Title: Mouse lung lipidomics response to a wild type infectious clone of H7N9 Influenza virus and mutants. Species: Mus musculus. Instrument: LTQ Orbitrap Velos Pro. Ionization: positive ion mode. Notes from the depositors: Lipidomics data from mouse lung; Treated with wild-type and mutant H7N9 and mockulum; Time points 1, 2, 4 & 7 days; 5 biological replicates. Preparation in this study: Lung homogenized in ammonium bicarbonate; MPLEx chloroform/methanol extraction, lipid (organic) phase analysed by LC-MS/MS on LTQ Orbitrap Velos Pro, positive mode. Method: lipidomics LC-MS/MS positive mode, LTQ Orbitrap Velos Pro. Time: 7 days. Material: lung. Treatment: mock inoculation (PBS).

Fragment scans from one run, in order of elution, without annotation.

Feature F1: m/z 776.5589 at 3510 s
strong (>30%): 385.289 392.307
medium (5-30%): 183.994 393.064 635.607 732.594 733.578 758.591
weak (<5%): 390.294 652.600

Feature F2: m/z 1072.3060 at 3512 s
strong (>30%): 355.151 503.266 1037.681 1038.403
medium (5-30%): 429.257 430.142 446.233 937.551 1013.829 1056.189

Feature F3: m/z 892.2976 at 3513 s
strong (>30%): 355.073 371.193 429.116 445.127 503.155 577.168 707.729 815.214 832.711 834.703

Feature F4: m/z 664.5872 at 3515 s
strong (>30%): 608.406
medium (5-30%): 552.375 607.517 609.113
weak (<5%): 551.450 629.655

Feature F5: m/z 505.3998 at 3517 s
strong (>30%): 95.086 109.102 123.117 149.045 281.050 283.046 301.060 346.972 404.202 460.271

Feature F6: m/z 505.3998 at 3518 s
strong (>30%): 281.064 283.048 460.324 487.495 488.548
medium (5-30%): 282.002 417.142 445.444 447.231 489.273

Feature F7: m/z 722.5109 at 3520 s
strong (>30%): 184.073
medium (5-30%): 185.077 186.078 598.554
weak (<5%): 146.982

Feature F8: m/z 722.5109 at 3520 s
strong (>30%): 184.027 598.622
medium (5-30%): 185.023 186.050
weak (<5%): 581.632 599.391 663.512 677.623 679.576 705.653

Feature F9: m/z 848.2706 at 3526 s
strong (>30%): 355.058 371.101 429.079 445.108
medium (5-30%): 266.954 281.013 341.080 519.108 788.573 789.647

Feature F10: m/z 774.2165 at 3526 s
strong (>30%): 184.009 237.006 632.597 731.499
medium (5-30%): 311.055 355.041 371.042 414.296 633.573 651.581

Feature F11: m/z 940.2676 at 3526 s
strong (>30%): 373.149 430.282 431.136 446.451 447.178 570.530 660.517 880.810 922.110 922.829

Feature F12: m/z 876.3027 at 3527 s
strong (>30%): 184.073
medium (5-30%): 146.980 185.076 300.015 355.074 577.326 790.532 791.533
weak (<5%): 578.315 585.387

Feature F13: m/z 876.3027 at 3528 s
strong (>30%): 355.097 371.154 445.075 790.697 791.622 815.655 816.712 817.737 857.623 858.639

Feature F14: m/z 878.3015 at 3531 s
strong (>30%): 371.158 796.535 818.580 860.613
medium (5-30%): 355.049 693.688 791.649 817.596 819.607 859.708

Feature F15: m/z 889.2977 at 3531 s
strong (>30%): 184.039 801.544 807.745 829.740 870.864 871.923
medium (5-30%): 704.755 743.864 828.773 830.636

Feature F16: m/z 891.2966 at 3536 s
strong (>30%): 809.634 831.553 833.713 873.764
medium (5-30%): 706.656 806.829 808.692 827.949 830.482 872.754

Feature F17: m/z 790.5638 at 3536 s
strong (>30%): 184.073
medium (5-30%): 120.966 164.008 167.980 185.077 385.274 506.262 605.551 649.516 747.492

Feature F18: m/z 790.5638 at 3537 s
strong (>30%): 605.599
medium (5-30%): 184.042 406.314 649.566 747.550
weak (<5%): 385.276 506.308 731.558 746.671 772.625

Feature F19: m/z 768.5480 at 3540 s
strong (>30%): 627.560 709.576
medium (5-30%): 725.519
weak (<5%): 184.002 628.450 708.580

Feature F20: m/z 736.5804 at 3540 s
strong (>30%): 184.034 185.000
medium (5-30%): 186.030
weak (<5%): 294.302

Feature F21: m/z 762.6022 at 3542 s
strong (>30%): 183.990
medium (5-30%): 184.981 185.977 621.553 663.484 762.591
weak (<5%): 744.641

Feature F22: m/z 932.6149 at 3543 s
strong (>30%): 627.571 914.612
medium (5-30%): 286.922 796.633 869.683 872.715 874.662 887.916 888.563 896.430

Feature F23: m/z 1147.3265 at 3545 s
strong (>30%): 1112.663 1113.345
medium (5-30%): 281.161 341.078 355.069 356.122 357.134 429.094 430.148 431.188

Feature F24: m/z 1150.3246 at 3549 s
strong (>30%): 1114.520 1115.304
medium (5-30%): 354.997 355.966 357.081 429.128 430.166 431.141 432.129 505.122

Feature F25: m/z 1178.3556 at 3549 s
strong (>30%): 341.961 355.099 356.048 357.128 429.191 430.161 431.251 432.138 503.185 1115.369

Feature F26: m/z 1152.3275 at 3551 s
strong (>30%): 127.921 128.031 128.142
medium (5-30%): 93.989 128.173 333.182 364.787 826.873 946.217 1083.577

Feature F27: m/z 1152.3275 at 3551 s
strong (>30%): 1117.334
medium (5-30%): 356.047 357.090 358.121 430.182 431.148 432.067 433.131 506.098 1116.702

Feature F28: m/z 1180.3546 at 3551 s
strong (>30%): 355.108 357.124 358.132 429.199 430.141 431.035 432.184 1117.360
medium (5-30%): 433.224 449.184

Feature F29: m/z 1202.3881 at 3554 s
strong (>30%): 309.363 355.388 429.137 605.537 750.223 794.294 851.965 1143.573 1151.251 1186.193

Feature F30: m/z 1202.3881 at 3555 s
strong (>30%): 503.307 629.669 1112.480 1139.469 1143.497 1145.313 1156.233 1157.679 1170.224 1184.775
